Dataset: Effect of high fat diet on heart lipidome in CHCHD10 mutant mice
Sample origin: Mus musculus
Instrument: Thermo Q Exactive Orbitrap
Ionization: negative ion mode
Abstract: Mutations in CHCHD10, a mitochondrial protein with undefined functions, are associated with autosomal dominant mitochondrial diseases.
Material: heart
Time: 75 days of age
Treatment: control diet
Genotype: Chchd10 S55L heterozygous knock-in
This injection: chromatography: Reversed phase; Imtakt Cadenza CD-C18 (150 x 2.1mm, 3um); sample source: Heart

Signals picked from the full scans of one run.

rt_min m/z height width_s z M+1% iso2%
19.98 626.5566 8.2e4 7 - - -
19.98 950.6105 7.9e4 9 - - -
19.98 920.6396 7.7e4 5 1 51 -
19.98 645.5419 7.5e4 12 - - -
19.98 899.6407 6.9e4 9 - - -
19.98 924.5975 6.7e4 12 - - -
19.98 663.4336 6.7e4 10 - - -
19.98 851.5161 6.1e4 5 - - -
19.98 1567.1834 5.5e4 5 - - -
20.00 825.6071 2.7e5 9 - - -
20.00 826.6089 2.4e5 9 1 25 -
20.00 810.5283 2.2e5 22 1 83 -
20.00 1135.7195 1.6e5 23 - - -
20.00 870.6206 1.5e5 12 - - -
20.00 760.5663 9.9e4 8 1 57 -
20.00 870.5658 8.2e4 7 - - -
20.00 1590.1838 6.9e4 6 1 108 -
20.00 697.5095 6.0e4 8 - - -
20.00 985.5709 5.7e4 5 - - -
20.00 877.5311 5.3e4 7 - - -
20.02 861.5416 2.7e5 10 - - -
20.02 1564.1688 9.5e4 6 1 126 -
20.02 874.5566 9.5e4 8 1 51 -
20.02 791.5790 6.2e4 12 - - -
20.04 622.5423 6.1e5 10 1 52 8
20.04 912.5362 1.6e5 8 1 41 -
20.04 612.5137 1.2e5 8 - - -
20.04 1554.1297 9.7e4 7 1 86 -
20.04 1506.1404 5.4e4 10 - - -
20.06 639.5321 5.2e5 9 1 37 -
20.06 786.5267 2.9e5 10 1 58 -
20.06 1199.7961 9.6e4 7 1 86 -
20.06 1166.9912 9.4e4 21 - - -
20.06 686.5745 9.3e4 6 - - -
20.06 1217.7858 8.8e4 5 - - -
20.06 703.5650 6.1e4 5 - - -
20.06 850.5593 5.1e4 21 - - -
20.08 1544.1047 1.2e5 8 1 102 -
20.08 918.6595 1.1e5 10 1 59 -
20.08 715.5775 1.1e5 9 - - -
20.08 1496.1060 9.1e4 10 1 99 -
20.08 1249.3123 5.9e4 6 - - -
20.08 1034.7384 5.5e4 8 - - -
20.10 1522.1216 4.7e5 8 1 92 53
20.10 1532.1622 3.1e5 12 1 101 55
20.10 1516.1304 1.3e5 12 - - -
20.10 1538.1141 1.2e5 13 1 101 -
20.10 767.6042 1.1e5 8 1 48 -
20.10 897.5169 1.1e5 16 - - -
20.10 790.5736 1.1e5 17 - - -
20.10 840.5627 7.8e4 9 - - -
20.10 1503.1863 5.7e4 6 - - -
20.12 782.5710 4.7e5 10 1 56 15
20.12 842.5326 2.3e5 14 1 55 -
20.12 1464.1020 2.0e5 7 1 83 40
20.12 931.4921 1.7e5 10 - - -
20.12 1559.1838 1.2e5 13 - - -
20.12 766.5727 1.1e5 13 - - -
20.12 744.0131 1.0e5 7 1 57 -
20.12 892.4848 9.6e4 10 1 60 70
20.12 934.6558 7.0e4 9 - - -
20.12 888.5731 6.7e4 9 - - -
20.12 1474.1189 6.6e4 5 - - -
20.12 1529.2020 5.8e4 7 - - -
20.14 1512.0994 5.6e5 8 1 83 53
20.14 880.5302 5.3e5 14 1 55 16
20.14 828.5186 3.4e5 12 - - -
20.14 874.5124 2.7e5 12 1 48 20
20.14 802.5148 2.6e5 15 1 71 36
20.14 1540.1311 2.5e5 9 1 105 40
20.14 931.6385 2.2e5 9 1 66 -
20.14 889.4824 1.1e5 10 - - -
20.14 885.5502 9.9e4 20 - - -
20.14 688.5291 9.6e4 10 - - -
20.14 844.4801 9.5e4 6 - - -
20.14 1488.0975 9.3e4 10 1 78 -
20.14 1520.1031 8.2e4 10 1 95 -
20.14 632.9391 8.1e4 10 - - -
20.14 1188.6150 7.1e4 16 - - -
20.14 1575.0912 6.9e4 6 - - -
20.14 870.4999 6.8e4 12 - - -
20.14 943.5020 5.0e4 9 - - -
20.15 908.6385 4.7e5 9 1 64 -
20.15 1498.1187 1.8e5 9 1 96 45
20.15 1178.7819 1.3e5 9 1 79 -
20.15 755.5672 9.6e4 7 - - -
20.15 1183.7176 8.5e4 24 - - -
20.15 898.5251 5.1e4 13 - - -
20.17 976.6966 2.8e5 9 1 55 20
20.17 868.6453 2.4e5 10 1 71 -
20.17 892.6429 1.7e5 13 1 67 -
20.17 820.5488 1.6e5 10 1 44 -
20.17 932.4921 1.0e5 12 - - -
20.17 1517.1290 9.9e4 10 - - -
20.17 1580.0814 8.9e4 8 1 91 -
20.17 949.5273 7.2e4 13 - - -
20.17 896.5054 6.9e4 16 - - -
20.17 741.5949 6.5e4 9 - - -
20.17 1505.1982 6.2e4 9 - - -
20.19 714.5463 2.5e5 13 1 42 -
20.19 1584.1916 5.4e4 6 - - -
20.19 936.5840 5.4e4 10 - - -
20.19 920.4337 5.4e4 5 - - -
20.21 764.5602 4.5e5 10 1 52 -
20.21 1266.9858 1.6e5 259 - - -
20.21 1544.2241 7.5e4 16 - - -
20.21 633.6202 5.3e4 7 - - -
20.23 807.5950 1.6e5 8 - - -
20.23 1184.7214 6.9e4 16 - - -
20.23 942.5023 6.8e4 14 - - -
20.23 1546.1863 6.7e4 9 1 120 -
20.23 879.5517 6.6e4 7 - - -
20.23 874.6092 5.2e4 9 - - -
20.25 1586.9524 3.0e5 11 1 98 44
20.25 820.6132 2.2e5 7 1 50 -
20.25 952.6284 1.6e5 10 - - -
20.25 698.5505 1.1e5 8 1 52 -
20.25 948.5194 8.1e4 16 - - -
20.25 982.6009 7.6e4 8 - - -
20.25 901.6325 7.3e4 5 - - -
20.25 1500.1873 5.3e4 5 - - -
20.27 857.6758 3.2e5 9 1 44 16
20.27 914.6109 3.2e5 9 1 51 17
20.27 816.6139 3.1e5 13 - - -
20.27 849.6701 2.8e5 8 1 49 17
20.27 863.6139 2.4e5 9 1 55 15
20.27 1369.8577 1.7e5 9 1 85 39
20.27 1152.7641 1.6e5 8 1 67 21
20.27 836.5927 1.4e5 8 1 56 38
20.27 866.6286 8.2e4 7 - - -
20.27 1585.1952 7.3e4 9 - - -
20.27 876.6128 5.9e4 13 - - -
20.27 1545.2219 5.5e4 7 - - -
20.27 931.5991 5.1e4 8 - - -
20.27 887.5667 5.0e4 6 - - -
20.29 910.6561 4.2e5 11 - - -
20.29 1517.2085 1.5e5 6 1 72 37
20.29 1002.7114 1.5e5 8 1 58 -
20.29 869.6140 1.2e5 9 - - -
20.29 1188.8955 6.9e4 9 - - -
20.29 1271.7033 6.7e4 11 - - -
20.29 1294.7074 6.5e4 12 1 88 -
20.29 1364.8507 5.2e4 6 - - -
20.31 231.9316 4.4e5 35 - - -
20.31 634.8816 3.0e5 13 1 47 36
20.31 297.1530 2.7e5 21 1 17 -
20.31 1238.7693 2.6e5 20 - - -
20.31 757.6167 2.6e5 9 1 36 16
20.31 953.6228 2.1e5 12 1 50 -
20.31 1236.7526 2.0e5 21 - - -
20.31 852.6567 2.0e5 9 1 53 -
20.31 1277.7219 1.7e5 13 1 91 33
20.31 602.8916 1.6e5 15 - - -
20.31 593.3722 1.6e5 6 2 47 -
20.31 869.6817 1.4e5 11 1 68 -
20.31 632.8864 1.4e5 18 - - -
20.31 633.8855 1.3e5 15 - - -
20.31 902.6237 1.2e5 18 1 50 -
20.31 340.2034 1.2e5 28 - - -
20.31 1225.7062 1.1e5 13 1 61 37
20.31 979.6941 1.0e5 6 2 131 -
20.31 601.8954 8.3e4 14 - - -
20.31 604.8890 7.1e4 9 - - -
20.31 1240.6605 6.8e4 11 1 57 -
20.31 833.5717 6.4e4 8 - - -
20.31 1021.6115 6.2e4 7 - - -
20.31 624.5328 6.1e4 15 - - -
20.31 854.5332 5.5e4 8 - - -
20.31 962.5663 5.0e4 14 - - -
20.33 834.6361 4.5e5 8 - - -
20.33 807.6193 3.1e5 8 1 46 37
20.33 1216.7765 2.5e5 19 1 22 -
20.33 265.1480 1.4e5 13 - - -
20.33 896.5791 1.2e5 8 1 53 -
20.33 1543.2182 8.5e4 15 - - -
20.33 933.0378 8.4e4 5 2 117 -
20.33 600.8972 7.7e4 12 - - -
20.33 736.5668 7.1e4 19 - - -
20.33 248.9218 6.0e4 19 - - -
20.33 570.9022 6.0e4 14 - - -
20.35 838.5602 4.7e5 15 1 56 17
20.35 868.6075 1.5e5 12 - - -
20.35 906.5480 8.1e4 13 1 87 -
20.35 1272.7188 7.4e4 16 1 58 -
20.35 842.6306 6.7e4 19 - - -
20.35 631.8903 5.1e4 5 - - -
20.37 808.5872 3.3e5 12 1 50 -
20.37 855.5487 1.4e5 13 1 49 -
20.37 1548.1322 5.5e4 7 1 77 -
20.37 1303.7352 4.9e4 16 - - -
20.39 826.6428 2.1e5 9 1 50 -
20.39 894.6617 2.0e5 13 1 50 -
20.39 1550.1484 9.5e4 8 - - -
20.39 1574.1472 8.7e4 7 1 63 -
20.39 1575.2309 8.0e4 6 1 122 -
20.39 960.6697 7.7e4 11 1 54 -
20.39 603.8930 7.7e4 21 - - -
20.39 1551.2196 7.1e4 8 1 117 -
20.39 898.6559 5.2e4 8 - - -
20.39 989.5073 5.1e4 8 1 69 -
20.39 1590.1874 5.0e4 6 - - -
20.41 887.5545 4.0e5 11 1 43 -
20.41 1235.7479 2.7e5 21 - - -
20.41 783.6343 1.7e5 12 1 56 -
20.41 1582.1572 1.5e5 8 1 109 67
20.41 1558.1583 1.2e5 7 - - -
20.41 932.5358 1.0e5 11 - - -
20.41 1277.8472 9.7e4 11 1 60 -
20.41 233.1548 9.5e4 404 - - -
20.41 886.5480 8.6e4 15 - - -
20.41 908.5321 7.3e4 9 - - -
20.41 1560.1619 5.6e4 6 - - -
20.43 914.5517 2.4e5 12 1 61 -
20.43 938.5514 2.1e5 12 1 55 -
20.43 841.5725 2.0e5 11 - - -
20.43 740.5613 1.5e5 11 1 40 -
20.43 860.5991 1.1e5 12 1 56 -
20.43 955.5415 8.0e4 13 - - -
20.43 904.5245 5.6e4 6 1 69 -
20.43 1000.5250 5.3e4 7 - - -
20.43 930.5260 5.3e4 7 - - -
20.45 863.5544 3.9e5 12 1 47 -
20.45 862.5343 1.3e5 11 - - -
20.45 979.6367 1.3e5 18 1 49 -
20.45 822.5748 9.2e4 7 - - -
20.45 1175.7529 7.6e4 21 - - -
20.45 927.6198 5.5e4 14 - - -
20.47 868.6451 3.6e5 11 1 52 -
20.47 931.5414 7.8e4 19 - - -
20.47 1006.5389 6.2e4 11 1 60 -
20.47 982.5390 5.9e4 13 1 70 -
20.47 1579.2426 5.8e4 7 - - -
20.49 872.6403 3.6e5 14 1 51 18
20.49 1239.7791 2.1e5 26 1 70 -
20.49 1344.1198 1.1e5 8 1 96 63
20.49 1368.1179 8.4e4 6 1 104 -
20.50 819.6333 2.4e5 6 1 27 -
20.50 934.6562 1.3e5 9 1 67 -
20.50 774.5824 1.0e5 9 1 58 -
20.50 842.5909 7.0e4 18 - - -
20.50 710.5353 5.2e4 6 - - -
20.50 1047.6232 5.1e4 11 - - -
20.52 724.5200 2.7e5 11 1 52 -
20.52 751.6217 1.3e5 9 1 47 -
20.52 709.4591 1.2e5 9 1 53 -
20.52 689.4018 1.2e5 8 1 47 73
20.52 876.7150 8.5e4 9 1 57 -
20.52 890.7285 7.6e4 9 1 78 -
20.52 699.4308 6.8e4 7 - - -
20.52 727.3752 6.6e4 7 1 51 -
20.52 393.1721 4.9e4 22 - - -
20.54 888.5771 1.7e5 7 - - -
20.54 1201.7673 1.2e5 15 1 57 25
20.54 1137.7370 1.0e5 18 1 57 -
20.54 890.5681 9.6e4 12 - - -
20.54 905.5672 7.6e4 7 - - -
20.54 742.4182 6.2e4 8 - - -
20.54 725.3802 5.9e4 7 - - -
20.54 858.7199 5.7e4 9 - - -
20.54 1176.7565 5.5e4 19 - - -
20.56 1084.7147 1.3e5 7 1 48 -
20.56 1033.7167 1.1e5 9 1 59 -
20.56 1006.6999 6.9e4 7 - - -
20.58 595.5432 2.1e5 9 1 43 -
20.58 957.5614 5.3e4 8 - - -
20.60 848.5798 4.8e5 9 - - -
20.60 662.5739 4.4e5 13 1 49 12
20.60 872.5797 3.4e5 9 1 48 18
20.60 679.5641 3.4e5 13 1 41 -
20.60 865.5739 2.5e5 9 1 44 -
20.60 889.5737 1.8e5 9 - - -
20.60 732.5547 1.6e5 7 1 43 -
20.60 916.5668 1.4e5 11 1 63 -
20.60 762.6042 1.4e5 8 1 44 -
20.60 652.5461 1.2e5 11 - - -
20.60 712.5667 9.4e4 9 1 39 28
20.60 940.5673 9.1e4 9 - - -
20.60 715.4178 8.9e4 7 - - -
20.60 862.5556 8.7e4 12 - - -
20.60 870.6538 8.6e4 15 1 60 -
20.60 933.5610 8.0e4 7 - - -
20.60 790.5764 6.7e4 8 1 51 -
20.60 881.5639 6.1e4 7 - - -
20.60 895.6275 5.4e4 9 - - -
20.62 864.5761 1.6e5 8 - - -
20.62 826.5600 1.3e5 11 1 60 -
20.62 932.5596 5.9e4 5 - - -
20.62 785.5901 5.9e4 11 - - -
20.62 843.5478 5.5e4 7 - - -
20.62 916.7441 5.0e4 8 - - -
20.64 590.5504 3.8e5 12 1 48 -
20.64 1058.6986 1.3e5 9 1 54 -
20.64 884.7359 5.6e4 6 - - -
20.66 822.6023 4.3e5 14 1 48 -
20.66 878.6329 1.7e5 14 - - -
20.66 1007.7009 1.7e5 8 1 49 -
20.66 936.6695 1.3e5 14 1 93 -
20.66 777.6372 1.1e5 13 - - -
20.66 980.6812 9.6e4 9 1 57 -
20.66 996.6194 8.9e4 21 1 62 -
20.66 944.7044 8.8e4 12 - - -
20.66 735.4748 8.3e4 7 1 57 -
20.66 945.6177 7.8e4 13 - - -
20.66 787.5232 6.7e4 8 - - -
20.66 1370.1325 5.4e4 16 1 91 104
20.68 929.6316 2.4e5 14 - - -
20.68 808.5858 1.7e5 9 - - -
20.68 695.5469 1.3e5 13 1 50 -
20.68 242.1761 5.7e4 37 - - -
20.68 658.5457 5.7e4 12 - - -
20.68 864.5346 5.5e4 8 - - -
20.68 736.5514 5.2e4 6 - - -
20.68 889.6724 5.1e4 6 - - -
20.70 705.5797 4.3e5 8 1 47 15
20.70 770.5332 1.6e5 10 1 58 -
20.70 1010.6424 1.5e5 9 1 50 -
20.70 1061.6408 9.4e4 8 1 56 -
20.70 650.9507 8.1e4 97 - - -
20.70 959.6437 7.4e4 8 - - -
20.70 801.6254 6.6e4 12 - - -
20.72 846.5646 6.1e5 10 1 51 -
20.72 1383.8739 5.9e5 9 1 78 34
20.72 942.6520 4.3e5 10 1 50 -
20.72 796.5484 4.0e5 12 1 50 -
20.72 851.6141 2.7e5 13 1 60 19
20.72 1591.2530 2.4e5 8 1 99 60
20.72 872.6840 2.3e5 9 1 58 -
20.72 1541.2375 2.2e5 8 1 101 66
20.72 941.6361 2.2e5 10 - - -
20.72 987.6357 1.9e5 9 1 63 -
20.72 678.5615 1.5e5 12 - - -
20.72 998.7533 1.4e5 10 1 50 -
20.72 214.4216 1.3e5 9 - - -
20.72 692.3412 1.2e5 9 1 32 -
20.72 1002.5987 1.1e5 9 1 59 -
20.72 1166.7685 1.1e5 16 - - -
20.72 970.5982 7.2e4 12 - - -
20.72 1005.6081 6.8e4 7 1 79 -
20.72 1009.6246 6.7e4 13 - - -
20.72 932.6235 6.6e4 8 - - -
20.72 790.5973 6.1e4 12 1 35 -
20.72 767.5796 5.9e4 10 - - -
20.72 214.6725 5.9e4 8 - - -
20.72 1337.8677 5.9e4 7 - - -
20.72 1055.6229 5.3e4 7 - - -
20.72 1451.8600 5.2e4 8 - - -
20.72 901.7017 4.9e4 8 - - -
20.74 993.6508 4.2e5 12 1 63 23
20.74 928.6276 4.0e5 15 - - -
20.74 902.6105 3.2e5 9 1 66 19
20.74 870.6228 2.5e5 17 1 56 -
20.74 909.6442 1.2e5 12 - - -
20.74 972.6577 7.5e4 7 - - -
20.74 1407.0573 7.1e4 6 2 179 -
20.74 825.5989 6.3e4 5 1 67 -
20.76 877.6296 2.8e5 16 - - -
20.76 819.6622 1.4e5 9 1 47 -
20.76 1000.7198 1.2e5 12 2 129 -
20.76 930.6329 8.0e4 14 - - -
20.76 746.5135 7.7e4 5 - - -
20.76 747.5164 7.4e4 10 - - -
20.76 879.5943 6.4e4 6 - - -
20.76 772.5297 5.2e4 13 - - -
20.76 800.6229 5.0e4 9 - - -
20.78 910.6551 2.7e5 10 - - -
20.78 863.6879 1.2e5 12 1 55 -
20.80 846.6670 2.2e5 8 - - -
20.80 1515.2240 1.2e5 12 1 117 87
20.80 1394.0478 7.0e4 9 2 153 -
20.82 814.6422 3.3e5 9 1 62 -
20.82 987.7098 1.8e5 7 2 66 -
20.82 872.6208 1.4e5 10 1 42 -
20.82 1565.2357 1.0e5 8 1 102 99
20.82 750.5817 7.5e4 12 1 58 -
20.82 640.5342 5.3e4 8 - - -
20.84 207.9178 1.3e5 9 - - -
20.84 1029.6057 6.7e4 13 - - -
20.84 208.1687 6.0e4 9 - - -
20.84 831.0199 5.9e4 9 - - -
20.84 271.2278 5.3e4 8 - - -
20.85 915.6292 2.7e5 21 - - -
20.85 961.6188 2.0e5 11 1 56 19
20.85 784.5858 1.6e5 9 1 36 -
20.85 883.6285 1.6e5 13 - - -
20.85 883.6928 9.5e4 12 1 67 -
20.85 1381.0418 9.3e4 9 2 130 -
20.85 945.6436 6.8e4 9 1 67 -
20.85 1018.5953 6.6e4 12 - - -
20.85 1040.7253 5.9e4 8 - - -
20.87 967.6356 6.2e5 13 1 51 17
20.87 916.6378 5.9e5 14 1 46 17
20.87 704.5620 3.3e5 6 1 24 -
20.87 889.6187 2.8e5 12 1 49 35
20.87 912.6716 2.7e5 12 - - -
20.87 894.6227 1.6e5 12 1 41 19
20.87 972.7402 1.4e5 11 1 56 29
20.87 976.5852 1.3e5 11 1 54 -
20.87 840.6574 1.1e5 9 1 56 -
20.87 979.5927 7.5e4 8 - - -
20.87 1568.2555 6.0e4 9 1 73 -
